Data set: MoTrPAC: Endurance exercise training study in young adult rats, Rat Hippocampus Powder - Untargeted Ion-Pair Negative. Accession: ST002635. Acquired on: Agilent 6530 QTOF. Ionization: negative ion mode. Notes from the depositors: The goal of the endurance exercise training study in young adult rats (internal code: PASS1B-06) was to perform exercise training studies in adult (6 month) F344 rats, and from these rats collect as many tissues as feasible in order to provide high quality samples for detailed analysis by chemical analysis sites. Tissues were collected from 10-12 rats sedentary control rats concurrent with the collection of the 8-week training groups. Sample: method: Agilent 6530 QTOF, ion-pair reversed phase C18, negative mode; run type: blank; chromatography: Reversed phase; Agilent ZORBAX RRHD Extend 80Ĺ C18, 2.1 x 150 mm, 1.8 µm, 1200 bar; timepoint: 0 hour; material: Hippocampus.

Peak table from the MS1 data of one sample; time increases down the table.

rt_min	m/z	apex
15.73	1139.676	9.2e2
15.73	413.326	7.8e2
15.73	467.285	6.8e2
15.73	552.374	6.3e2
15.75	915.097	6.6e2
15.77	540.366	1.3e3
15.77	910.995	1.0e3
15.77	513.992	8.8e2
15.77	1061.955	7.5e2
15.77	761.593	6.7e2
15.77	883.250	6.6e2
15.78	590.394	7.2e2
15.78	670.330	6.3e2
15.80	982.019	1.1e3
15.80	954.043	7.7e2
15.80	511.017	7.1e2
15.80	468.286	6.8e2
15.82	781.082	1.3e3
15.82	913.768	1.3e3
15.82	496.307	1.2e3
15.82	548.346	8.2e2
15.82	884.743	6.7e2
15.82	846.525	6.6e2
15.82	484.412	6.6e2
15.82	727.274	6.2e2
15.82	598.970	6.1e2
15.82	1053.697	6.0e2
15.83	569.359	1.3e3
15.83	919.021	1.2e3
15.83	896.978	1.1e3
15.83	869.566	1.0e3
15.83	1166.926	6.4e2
15.85	997.743	1.3e3
15.85	477.952	9.0e2
15.85	805.565	6.1e2
15.85	424.178	6.0e2
15.85	493.336	5.9e2
15.87	783.085	1.2e3
15.87	799.766	6.0e2
15.88	651.079	1.4e3
15.88	1088.978	1.2e3
15.88	399.323	1.1e3
15.88	1108.982	6.8e2
15.88	382.130	6.1e2
15.88	542.305	6.0e2
15.92	1167.697	1.6e3
15.92	954.253	1.4e3
15.92	1151.911	1.1e3
15.92	516.967	6.6e2
15.92	633.050	6.4e2
15.93	499.364	7.7e2
15.93	669.630	7.2e2
15.93	61.843	6.4e2
15.95	981.956	1.4e3
15.95	1053.698	7.1e2
15.95	391.306	6.5e2
15.95	62.986	6.4e2
15.95	554.301	6.2e2
15.97	562.362	1.7e3
15.97	826.018	1.4e3
15.97	566.102	1.2e3
15.97	480.309	1.1e3
15.97	562.930	8.4e2
15.97	463.331	7.2e2
15.97	580.360	7.2e2
15.98	1075.968	1.0e3
15.98	1063.128	6.9e2
16.00	481.123	1.1e3
16.00	718.430	7.4e2
16.00	209.951	6.7e2
16.00	870.562	6.1e2
16.02	755.305	1.5e3
16.02	1010.239	1.5e3
16.02	1082.718	1.3e3
16.02	926.270	1.1e3
16.02	1160.946	9.8e2
16.02	1180.192	9.5e2
16.02	722.040	6.7e2
16.02	761.581	6.4e2
16.02	132.923	6.1e2
16.03	390.001	1.1e3
16.03	568.314	9.4e2
16.03	510.165	8.6e2
16.03	822.039	6.0e2
16.05	615.458	1.6e3
16.05	618.433	1.5e3
16.05	437.144	1.2e3
16.05	586.220	9.6e2
16.05	589.195	9.4e2
16.05	778.598	8.6e2
16.07	501.242	1.6e3
16.07	507.192	1.2e3
16.07	923.866	9.6e2
16.07	566.098	8.5e2
16.07	647.905	6.6e2
16.07	1024.004	6.0e2
16.07	1125.212	5.9e2
16.08	585.528	1.6e3
16.08	828.791	9.1e2
16.10	1083.723	1.3e3
16.10	906.013	1.2e3
16.10	637.062	9.6e2
16.10	618.301	9.1e2
16.10	642.331	7.2e2
16.12	1168.700	1.1e3
16.12	1173.956	9.7e2
16.12	328.194	7.3e2
16.13	824.609	1.3e3
16.13	338.242	1.1e3
16.13	1005.004	1.0e3
16.13	480.926	9.4e2
16.13	869.275	6.8e2
16.13	420.244	6.7e2
16.13	972.099	6.7e2
16.15	1080.949	1.3e3
16.15	566.103	1.2e3
16.15	528.475	1.1e3
16.15	915.097	1.0e3
16.15	732.454	1.0e3
16.15	917.092	6.4e2
16.15	653.856	6.2e2
16.17	995.972	1.2e3
16.17	495.139	9.9e2
16.17	669.459	9.7e2
16.17	392.974	7.8e2
16.17	1054.699	7.2e2
16.17	495.333	6.2e2
16.18	929.112	1.7e3
16.18	448.228	1.7e3
16.20	750.070	1.1e3
16.20	63.994	9.7e2
16.20	283.262	8.3e2
16.20	658.836	7.5e2
16.20	1016.735	7.0e2
16.22	781.079	1.5e3
16.22	445.257	1.5e3
16.22	559.473	1.2e3
16.22	775.584	8.0e2
16.23	451.203	7.9e2
16.23	1040.034	7.8e2
16.23	769.062	6.2e2
16.25	377.190	1.0e3
16.25	669.452	9.2e2
16.25	866.585	8.0e2
16.25	558.301	7.2e2
16.25	888.581	6.0e2
16.25	767.064	5.9e2
16.27	402.296	1.1e3
16.27	508.313	7.7e2
16.27	1111.205	6.9e2
16.27	552.084	6.4e2
16.28	827.783	1.1e3
16.28	141.017	9.3e2
16.28	556.985	8.9e2
16.28	382.131	8.1e2
16.28	794.576	7.3e2
16.28	542.299	7.2e2
16.28	997.800	6.0e2
16.28	554.299	6.0e2
16.30	910.996	1.1e3
16.30	774.584	9.0e2
16.30	576.377	8.7e2
16.32	1077.143	1.2e3
16.32	1004.000	1.1e3
16.32	593.020	7.0e2
16.32	351.249	6.3e2
16.33	492.319	1.6e3
16.33	998.747	1.4e3
16.33	477.953	1.0e3
16.33	328.199	9.0e2
16.33	402.301	8.3e2
16.33	963.176	7.2e2
16.35	807.614	1.0e3
16.37	812.002	8.2e2
16.37	805.567	6.6e2
16.37	590.392	6.5e2
16.40	443.248	1.1e3
16.40	493.326	7.6e2
16.40	861.581	7.2e2
16.42	467.286	1.1e3
16.42	390.000	6.9e2
16.42	391.290	6.7e2
16.42	969.122	6.7e2
16.43	760.592	7.3e2
16.43	413.330	7.1e2
16.45	633.044	1.0e3
16.45	506.242	9.1e2
16.45	913.586	7.5e2
16.45	923.161	7.3e2
16.45	1032.069	6.3e2
16.47	825.600	9.1e2
16.47	871.609	8.0e2
16.47	1048.515	7.4e2
16.47	644.932	6.3e2
16.48	467.289	1.1e3
16.48	468.285	9.7e2
16.48	1071.195	6.0e2
16.48	915.103	6.0e2
16.50	495.335	6.9e2
16.52	885.610	7.5e2
16.52	747.616	7.0e2
16.52	816.578	6.1e2
16.52	734.610	6.0e2
16.52	430.329	5.9e2
16.53	869.572	1.4e3
16.53	1020.492	9.3e2
16.53	1133.447	8.3e2
16.53	707.552	7.4e2
16.53	1063.129	6.4e2
16.55	748.485	1.5e3
16.55	496.309	8.9e2
16.55	511.019	7.9e2
16.55	1040.034	7.1e2
16.55	1186.689	6.8e2
16.55	734.545	6.0e2
16.57	1101.710	8.9e2
16.57	963.530	8.7e2
16.57	937.580	8.0e2
16.57	1071.189	6.8e2
16.58	685.490	9.0e2
16.58	669.449	6.3e2
16.58	879.559	6.2e2
16.58	1102.449	6.1e2
16.60	1104.466	1.5e3
16.60	856.565	1.2e3
16.60	561.358	8.1e2
16.60	954.254	7.7e2
16.60	545.279	7.7e2
16.60	392.975	7.2e2
16.60	958.612	6.8e2
16.60	493.323	6.8e2
16.62	1077.500	8.8e2
16.62	283.264	7.3e2
16.63	820.594	1.4e3
16.63	459.326	1.2e3
16.63	1189.441	1.0e3
16.63	716.458	9.0e2
16.63	516.965	8.3e2
16.63	805.974	6.6e2
16.65	783.556	6.9e2
16.65	593.023	6.5e2
16.65	573.314	6.1e2
16.67	867.590	1.2e3
16.67	568.315	1.0e3
16.67	572.313	1.0e3
16.67	965.503	8.1e2
16.67	944.578	7.9e2
16.67	915.095	7.0e2
16.67	422.212	6.3e2
16.68	761.802	7.5e2
16.68	298.156	7.4e2
16.68	1162.473	6.4e2
16.70	907.548	1.5e3
16.70	935.513	1.2e3
16.70	399.322	9.5e2
16.70	946.549	8.8e2
16.70	776.580	7.4e2
16.70	305.024	6.6e2
16.70	777.577	6.4e2
16.72	1049.472	1.0e3
16.72	1022.453	8.2e2
16.72	680.971	8.1e2
16.72	937.480	6.8e2
16.73	880.531	1.5e3
16.73	852.497	1.0e3
16.73	826.599	7.7e2
16.73	1089.982	7.0e2
16.73	851.541	6.8e2
16.73	748.601	6.1e2
16.73	495.334	6.0e2
16.75	820.608	1.1e3
16.75	780.555	8.9e2
16.75	491.326	8.4e2
16.75	826.588	7.5e2
16.75	885.662	6.3e2
16.75	964.495	6.0e2
16.77	1133.445	1.4e3
16.77	704.566	1.2e3
16.77	745.625	7.9e2
16.77	654.587	7.1e2
16.77	963.178	6.2e2
16.78	415.324	9.5e2
16.78	546.279	8.7e2
16.78	1050.483	8.4e2
16.78	749.620	6.9e2
16.78	783.545	5.9e2
16.80	879.659	1.0e3
16.80	849.596	9.7e2
16.80	776.568	8.2e2
16.80	954.042	7.5e2
16.80	570.330	6.8e2
16.80	725.620	6.2e2
16.82	653.599	9.1e2
16.82	1134.449	8.4e2
16.82	846.780	8.2e2
16.83	881.529	8.6e2
16.83	835.547	8.1e2
16.83	758.570	7.9e2
16.83	814.598	6.7e2
16.85	871.575	1.6e3
16.85	590.390	7.9e2
16.85	748.531	7.2e2
16.85	676.821	7.1e2
16.85	755.668	6.5e2
16.87	1099.485	9.3e2
16.87	722.510	8.6e2
16.87	1107.432	7.4e2
16.87	720.988	5.9e2
16.88	706.551	1.4e3
16.88	958.632	1.4e3
16.88	494.329	1.4e3
16.88	644.933	7.8e2
16.88	781.570	7.5e2
16.90	775.589	1.4e3
16.90	743.647	1.3e3
16.90	965.503	8.9e2
16.90	822.505	8.8e2
16.90	850.647	8.4e2
16.92	734.508	1.7e3
16.92	1131.483	1.2e3
16.92	484.276	1.1e3
16.92	1187.429	8.9e2
16.92	838.566	8.4e2
16.92	1102.452	8.0e2
16.92	904.570	7.2e2
16.92	926.563	6.8e2
16.93	907.554	1.3e3
16.93	633.035	8.6e2
16.93	1083.724	7.3e2
16.93	777.574	6.4e2
16.95	598.969	9.6e2
16.95	641.959	9.6e2
16.95	758.650	7.9e2
16.95	959.629	7.2e2
16.95	837.632	6.9e2
16.95	627.564	6.5e2
16.97	705.589	1.6e3
16.97	748.524	1.3e3
16.97	961.591	9.1e2
16.97	758.534	8.0e2
16.97	1105.468	7.4e2
16.97	1020.492	7.2e2
16.97	712.618	7.2e2
16.97	773.669	6.2e2
16.97	1162.473	6.1e2
16.97	912.623	6.0e2
16.98	803.622	1.2e3
16.98	832.668	9.1e2
16.98	1014.511	8.3e2
16.98	568.318	8.3e2
16.98	826.586	7.6e2
16.98	382.130	7.0e2
16.98	983.826	6.5e2
16.98	562.928	6.5e2
16.98	489.022	6.1e2
17.00	744.634	1.2e3
17.00	611.275	9.1e2
17.00	665.094	8.5e2
17.00	852.501	7.5e2
17.00	973.622	6.3e2
17.02	1029.875	1.7e3
17.02	1031.876	1.4e3
17.02	879.571	1.2e3
17.02	1161.472	1.2e3
17.02	538.198	1.1e3
17.02	465.176	1.0e3
17.02	697.488	8.4e2
17.02	627.555	8.2e2
17.02	904.528	8.2e2
17.02	927.560	7.3e2
17.02	431.226	7.3e2
17.02	964.499	6.6e2
17.02	935.590	6.5e2
17.03	671.520	1.7e3
17.03	878.557	1.6e3
17.03	802.623	1.6e3
17.03	425.276	1.6e3
17.03	428.252	1.4e3
17.03	672.527	1.2e3
17.03	510.253	1.1e3
17.03	1084.852	1.0e3
17.03	714.631	9.8e2
17.03	426.278	9.3e2
17.03	614.252	8.7e2
17.03	957.558	8.3e2
17.03	925.861	7.9e2
17.03	496.314	7.5e2
17.03	513.229	7.4e2
17.03	834.586	7.3e2
17.03	815.550	6.7e2
17.03	758.569	6.5e2
17.03	832.570	6.5e2
17.05	674.495	1.5e3
17.05	910.643	1.1e3
17.05	838.607	8.4e2
17.05	415.331	7.8e2
17.05	933.499	7.0e2
17.05	826.020	6.5e2
17.05	649.527	6.0e2
17.07	617.226	1.3e3
